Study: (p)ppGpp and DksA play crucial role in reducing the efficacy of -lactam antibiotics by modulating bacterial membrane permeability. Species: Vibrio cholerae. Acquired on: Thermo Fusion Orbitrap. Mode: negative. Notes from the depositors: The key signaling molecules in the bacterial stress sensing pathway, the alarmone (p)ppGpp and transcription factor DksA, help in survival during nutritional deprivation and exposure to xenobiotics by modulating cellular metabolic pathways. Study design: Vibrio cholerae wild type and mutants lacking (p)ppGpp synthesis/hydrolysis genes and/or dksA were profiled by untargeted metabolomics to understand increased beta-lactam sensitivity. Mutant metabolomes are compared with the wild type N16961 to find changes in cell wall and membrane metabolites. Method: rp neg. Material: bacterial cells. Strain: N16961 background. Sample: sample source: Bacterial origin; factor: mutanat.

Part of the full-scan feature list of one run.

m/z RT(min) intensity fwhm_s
218.8759 2.53 3.7e3 21
146.9340 2.53 3.6e3 42
387.1148 2.53 3.6e3 19
168.8870 2.53 3.5e3 32
106.9435 2.53 3.4e3 16
179.8418 2.53 3.1e3 16
215.8869 2.53 3.0e3 12
620.0539 2.53 2.5e3 28
127.0399 2.56 2.7e4 16
275.8799 2.56 2.3e4 156
357.8731 2.56 4.6e3 71
173.1182 2.56 4.0e3 81
327.8774 2.56 3.4e3 28
443.8312 2.56 3.1e3 16
127.8701 2.59 1.3e4 41
146.9613 2.59 1.1e4 30
309.8565 2.59 9.3e3 57
190.0179 2.59 6.2e3 12
237.9078 2.59 5.5e3 143
291.8652 2.59 4.7e3 78
452.9231 2.59 4.1e3 25
165.8438 2.59 4.0e3 35
556.8165 2.59 4.0e3 19
195.8552 2.59 3.9e3 28
511.8530 2.59 3.7e3 32
437.8314 2.59 3.6e3 41
92.0097 2.59 3.4e3 16
387.8754 2.59 3.4e3 9
169.0869 2.59 3.3e3 18
160.8437 2.59 3.2e3 7
255.9220 2.59 3.1e3 23
152.9253 2.59 3.1e3 14
257.9190 2.59 3.0e3 9
139.0399 2.59 3.0e3 18
232.8587 2.62 1.2e4 32
119.9074 2.62 9.0e3 122
195.9679 2.62 8.2e3 80
350.8584 2.62 5.0e3 23
111.0086 2.62 4.6e3 39
322.8870 2.62 4.5e3 16
196.8849 2.62 4.1e3 18
420.8689 2.62 3.5e3 11
323.9095 2.62 3.4e3 27
389.0792 2.62 3.2e3 7
369.8610 2.62 3.2e3 18
199.0976 2.62 3.0e3 11
189.8616 2.62 2.8e3 14
127.0020 2.62 2.7e3 21
153.9124 2.62 2.5e3 19
295.9055 2.65 6.4e3 25
163.9287 2.65 5.8e3 88
194.8556 2.65 4.2e3 28
233.9469 2.65 4.1e3 28
359.8711 2.65 3.2e3 34
226.9181 2.65 3.0e3 21
91.0544 2.65 2.9e3 9
365.8891 2.65 2.7e3 11
297.8274 2.65 2.3e3 11
233.9309 2.68 3.2e4 126
164.9474 2.68 2.1e4 85
307.8562 2.68 1.2e4 108
210.9497 2.68 1.1e4 80
219.8627 2.68 1.0e4 27
114.9897 2.68 7.4e3 69
90.7729 2.68 6.6e3 60
261.0283 2.68 5.0e3 11
311.8520 2.68 4.8e3 28
235.9088 2.68 4.7e3 14
395.8647 2.68 2.4e3 16
101.9408 2.71 8.5e3 113
229.0831 2.71 8.0e3 11
118.9325 2.71 5.1e3 67
115.0147 2.71 3.4e3 27
304.9139 2.71 3.1e3 25
141.9124 2.71 2.5e3 14
228.9603 2.74 2.1e4 239
275.0100 2.74 2.0e4 9
321.0156 2.74 9.6e3 9
276.0178 2.74 7.4e3 7
219.9312 2.74 5.8e3 87
342.9973 2.74 5.2e3 7
190.8883 2.74 4.0e3 7
136.8944 2.74 3.8e3 16
209.9354 2.77 4.6e3 96
174.8871 2.77 3.6e3 32
159.9862 2.77 3.5e3 58
501.9121 2.77 3.4e3 18
360.0717 2.77 3.4e3 9
88.9879 2.80 1.3e4 124
136.8629 2.80 8.3e3 42
297.9008 2.80 6.2e3 104
170.9440 2.80 4.5e3 32
106.9435 2.80 3.5e3 18
414.7894 2.80 3.1e3 16
144.0301 2.80 2.5e3 12
134.0471 2.82 2.9e4 37
200.0564 2.82 1.5e4 16
297.0859 2.82 1.3e4 12
164.9569 2.82 1.2e4 90
90.9951 2.82 8.0e3 7
242.0105 2.82 7.2e3 9
232.9351 2.82 6.4e3 67
148.9389 2.82 4.9e3 117
269.9066 2.82 3.4e3 23
123.0198 2.82 2.8e3 18
259.0010 2.85 5.4e3 7
584.1043 2.85 4.5e3 19
387.8756 2.85 3.0e3 21
216.9371 2.85 3.0e3 11
218.9703 2.85 2.7e3 25
321.0495 2.88 3.2e4 18
279.0600 2.88 1.5e4 16
197.8898 2.88 1.3e4 96
174.0230 2.88 9.3e3 9
220.1469 2.88 8.8e3 99
342.0557 2.88 6.3e3 12
169.0869 2.88 4.0e3 18
511.7923 2.88 3.8e3 35
292.8701 2.88 3.7e3 7
244.9856 2.88 3.7e3 11
369.8441 2.88 3.5e3 42
196.8849 2.88 3.3e3 21
311.0862 2.88 3.2e3 11
289.1043 2.91 2.5e4 16
239.0674 2.91 8.1e3 14
145.9416 2.91 5.7e3 101
133.0141 2.91 3.4e3 34
343.9063 2.91 3.4e3 12
140.0351 2.91 3.3e3 12
103.0399 2.94 2.3e4 16
218.0282 2.94 2.2e4 9
76.0119 2.94 8.1e3 127
191.0092 2.94 7.6e3 9
269.0256 2.94 7.1e3 7
347.0474 2.94 6.5e3 12
488.8288 2.94 6.2e3 97
315.0367 2.94 3.4e3 12
95.0249 2.94 2.6e3 14
146.9232 2.97 2.7e4 67
325.0655 2.97 1.5e4 14
162.9823 2.97 1.4e4 9
231.9677 2.97 6.6e3 7
375.8437 2.97 6.4e3 83
355.9951 2.97 5.3e3 14
363.8931 2.97 4.1e3 48
220.8453 2.97 3.7e3 23
118.9924 3.00 6.9e3 12
271.9213 3.00 6.3e3 7
311.8750 3.00 5.3e3 11
88.0120 3.00 3.4e3 18
287.9056 3.00 2.4e3 9
252.9968 3.03 1.2e4 9
261.8925 3.03 1.2e4 12
90.9952 3.03 1.1e4 27
236.9266 3.03 9.8e3 140
281.9501 3.03 8.8e3 9
253.8608 3.03 8.7e3 9
215.8868 3.03 8.0e3 11
263.8897 3.03 7.3e3 11
251.8638 3.03 7.1e3 7
217.8840 3.03 6.1e3 12
225.9157 3.03 5.5e3 9
162.0420 3.03 4.7e3 9
391.8880 3.03 4.6e3 50
313.8719 3.03 4.5e3 7
247.8850 3.03 3.9e3 23
191.9302 3.03 3.3e3 42
226.9180 3.03 2.7e3 18
655.1093 3.06 2.4e4 14
664.0566 3.06 1.9e4 27
677.0908 3.06 1.1e4 19
188.9331 3.06 8.6e3 51
235.9445 3.06 7.3e3 7
732.0440 3.06 7.1e3 18
196.9439 3.06 6.7e3 62
91.2346 3.06 4.7e3 41
361.8724 3.06 4.5e3 48
319.8275 3.06 3.0e3 25
126.0307 3.06 2.4e3 12
438.8740 3.06 2.3e3 16
228.0514 3.09 3.2e4 12
268.0441 3.09 1.2e4 12
302.8989 3.09 7.0e3 96
212.8847 3.09 3.7e3 21
135.0308 3.09 3.3e3 25
377.0055 3.09 2.8e3 35
254.9171 3.12 5.2e3 57
146.9314 3.12 4.6e3 133
244.8846 3.12 3.2e3 23
102.0276 3.12 3.1e3 25
292.8701 3.12 2.7e3 12
90.9928 3.15 1.5e4 11
218.0493 3.15 1.2e4 9
218.0671 3.15 1.1e4 11
173.0067 3.15 5.5e3 71
136.8923 3.15 4.3e3 42
359.8712 3.15 4.1e3 12
297.8618 3.15 3.8e3 30
182.9547 3.15 3.6e3 39
106.9435 3.15 3.5e3 12
437.8314 3.15 3.4e3 42
313.9380 3.15 2.9e3 9
74.0245 3.15 2.5e3 18
193.8155 3.15 2.5e3 11
180.8996 3.18 1.5e4 429
670.1650 3.18 9.2e3 16
385.8678 3.18 4.0e3 23
456.8788 3.18 3.8e3 18
410.8125 3.18 3.8e3 35
186.9339 3.18 3.2e3 58
420.8413 3.21 1.3e4 99
142.9961 3.21 1.0e4 88
311.0999 3.21 7.5e3 18
211.9145 3.21 5.2e3 97
337.0445 3.21 4.9e3 12
507.8761 3.21 4.2e3 97
156.8947 3.21 4.0e3 35
179.8418 3.21 3.0e3 30
115.0399 3.24 2.0e4 154
90.9934 3.24 1.4e4 19
266.8509 3.24 5.8e3 65
213.1244 3.24 5.4e3 7
174.8871 3.24 4.2e3 44
246.9265 3.24 4.0e3 12
90.7736 3.24 3.7e3 25
92.0097 3.24 3.3e3 16
278.8534 3.24 2.8e3 14
324.8809 3.27 8.6e3 53
189.8706 3.27 8.4e3 99
492.8057 3.27 5.7e3 67
182.9193 3.27 5.1e3 73
183.9131 3.27 4.3e3 50
143.1076 3.27 3.3e3 12
209.9273 3.27 2.9e3 18
258.9521 3.27 2.6e3 16
439.8886 3.30 8.8e3 73
263.8558 3.30 4.4e3 69
343.9063 3.30 3.3e3 16
247.9238 3.30 3.3e3 18
125.0243 3.30 3.2e3 27
171.8317 3.30 3.0e3 34
159.8867 3.30 2.5e3 9
201.9061 3.33 9.6e3 195
223.9629 3.33 6.1e3 119
168.9489 3.33 4.7e3 135
199.0976 3.33 4.3e3 32
628.0568 3.33 3.0e3 19
236.9296 3.36 2.1e4 126
88.0038 3.36 1.2e4 347
320.9039 3.36 8.2e3 58
136.9096 3.36 7.2e3 181
146.9340 3.36 4.5e3 11
250.9211 3.36 3.7e3 57
91.0140 3.39 1.5e4 18
361.8725 3.39 4.9e3 35
257.9191 3.39 4.4e3 50
158.0458 3.39 3.9e3 18
556.8166 3.39 3.7e3 25
350.8584 3.39 3.5e3 39
263.9555 3.39 3.4e3 35
443.8312 3.39 3.3e3 23
88.0119 3.39 2.9e3 23
303.9137 3.41 3.2e4 124
320.8865 3.41 5.7e3 111
112.0402 3.41 3.9e3 12
232.9446 3.41 3.1e3 9
213.0041 3.44 2.6e4 14
219.8626 3.44 7.9e3 48
144.9432 3.44 5.3e3 207
264.9346 3.44 4.6e3 34
191.9311 3.44 3.9e3 21
169.0142 3.44 3.4e3 9
133.0141 3.44 2.8e3 11
332.9221 3.44 2.5e3 21
91.2349 3.47 6.0e3 18
100.0038 3.47 5.9e3 117
143.8650 3.47 5.2e3 159
182.9000 3.47 4.7e3 69
387.1147 3.47 4.5e3 32
344.1465 3.47 4.4e3 7
423.0657 3.47 4.2e3 9
177.8447 3.47 4.1e3 42
384.8624 3.47 3.9e3 30
233.9470 3.47 3.9e3 23
112.0038 3.47 3.5e3 55
282.8802 3.47 3.2e3 19
181.9471 3.47 3.0e3 42
256.8933 3.50 1.2e4 101
657.1334 3.50 7.5e3 18
395.9088 3.50 5.0e3 44
269.9066 3.50 4.3e3 35
300.9025 3.50 3.9e3 30
313.9379 3.50 3.8e3 19
228.9634 3.50 3.3e3 23
393.8499 3.50 3.0e3 25
292.8703 3.50 2.7e3 11
116.0351 3.53 3.3e4 349
91.0143 3.53 1.4e4 62
90.9953 3.53 9.9e3 18
403.8787 3.53 6.2e3 30
223.9020 3.53 4.8e3 50
165.8438 3.53 4.1e3 34
177.0404 3.53 3.9e3 71
250.9211 3.53 3.4e3 12
121.9044 3.53 3.3e3 25
350.0720 3.56 9.9e3 7
277.8769 3.56 9.0e3 103
388.8914 3.56 7.5e3 62
283.9134 3.56 6.8e3 39
115.0147 3.56 4.5e3 51
85.0293 3.56 4.1e3 34
463.8962 3.56 4.0e3 19
385.8678 3.56 3.8e3 16
159.9862 3.56 3.3e3 12
140.0351 3.56 3.2e3 14
375.8781 3.59 1.6e4 99
207.9187 3.59 1.6e4 333
146.9613 3.59 1.3e4 34
170.0457 3.59 7.3e3 7
188.0563 3.59 6.9e3 7
215.8868 3.59 4.3e3 28
687.1077 3.59 4.2e3 19
188.8613 3.59 4.2e3 18
214.8926 3.59 3.6e3 44
174.8290 3.59 3.5e3 16
514.8936 3.59 3.4e3 18
111.0086 3.59 3.3e3 44
190.8883 3.59 3.3e3 19
222.8424 3.59 3.0e3 11
342.9477 3.59 2.6e3 12
749.1329 3.62 2.0e4 18
148.0614 3.62 5.9e3 27
171.1026 3.62 5.3e3 179
220.8452 3.62 4.3e3 41
346.0561 3.62 3.7e3 48
235.9088 3.62 3.4e3 14
360.8577 3.62 2.9e3 9
196.9219 3.62 2.6e3 14
371.9012 3.65 2.6e4 275
392.8684 3.65 6.5e3 44
365.8492 3.65 5.1e3 35
368.8900 3.65 4.8e3 25
343.8674 3.65 4.2e3 122
157.8629 3.65 4.1e3 46
269.8452 3.68 7.8e3 81
421.8837 3.68 7.1e3 197
307.8959 3.68 4.9e3 124
433.8369 3.68 4.6e3 73
462.8788 3.68 4.4e3 48
387.8758 3.68 4.4e3 11
199.8868 3.68 4.3e3 85
511.7923 3.68 4.0e3 37
244.9855 3.68 3.4e3 28
353.8962 3.71 1.6e4 124
223.8396 3.71 8.8e3 170
136.8629 3.71 8.7e3 25
400.0797 3.71 6.8e3 7
266.8508 3.71 3.9e3 23
247.8850 3.71 3.7e3 42
617.2257 3.71 3.5e3 83
325.9064 3.71 3.4e3 23
95.0249 3.71 2.6e3 11
163.0399 3.74 1.8e4 11
230.0671 3.74 1.5e4 7
376.0666 3.74 1.2e4 7
289.8857 3.74 7.1e3 124
247.0396 3.74 6.3e3 7
181.0506 3.74 5.2e3 9
133.0505 3.74 4.6e3 7
443.8309 3.74 2.7e3 19
308.9163 3.74 2.6e3 16
158.0458 3.74 2.6e3 16
213.0381 3.77 3.2e4 7
464.0983 3.77 2.1e4 14
127.0148 3.77 1.7e4 453
259.1301 3.77 1.5e4 7
127.0399 3.77 1.4e4 9
183.0274 3.77 9.0e3 7
700.0779 3.77 4.6e3 14
192.9288 3.80 2.7e4 28
128.8779 3.80 4.3e3 32
132.8677 3.83 3.4e4 199
90.9925 3.83 1.4e4 25
452.9230 3.83 7.0e3 11
99.0449 3.83 6.8e3 283
365.8889 3.83 5.1e3 37
141.0192 3.83 4.1e3 81
88.0120 3.83 3.8e3 16
144.0665 3.86 2.0e4 11
689.0880 3.86 1.2e4 32
136.8630 3.86 8.1e3 16
141.8680 3.86 7.6e3 60
178.0873 3.86 7.0e3 28
238.1086 3.89 6.5e3 27
179.0349 3.89 6.0e3 27
217.1194 3.92 2.3e4 12
411.9962 3.92 1.4e4 5
135.0311 3.92 9.1e3 19
385.1079 3.92 8.0e3 9
536.1193 3.92 6.0e3 27
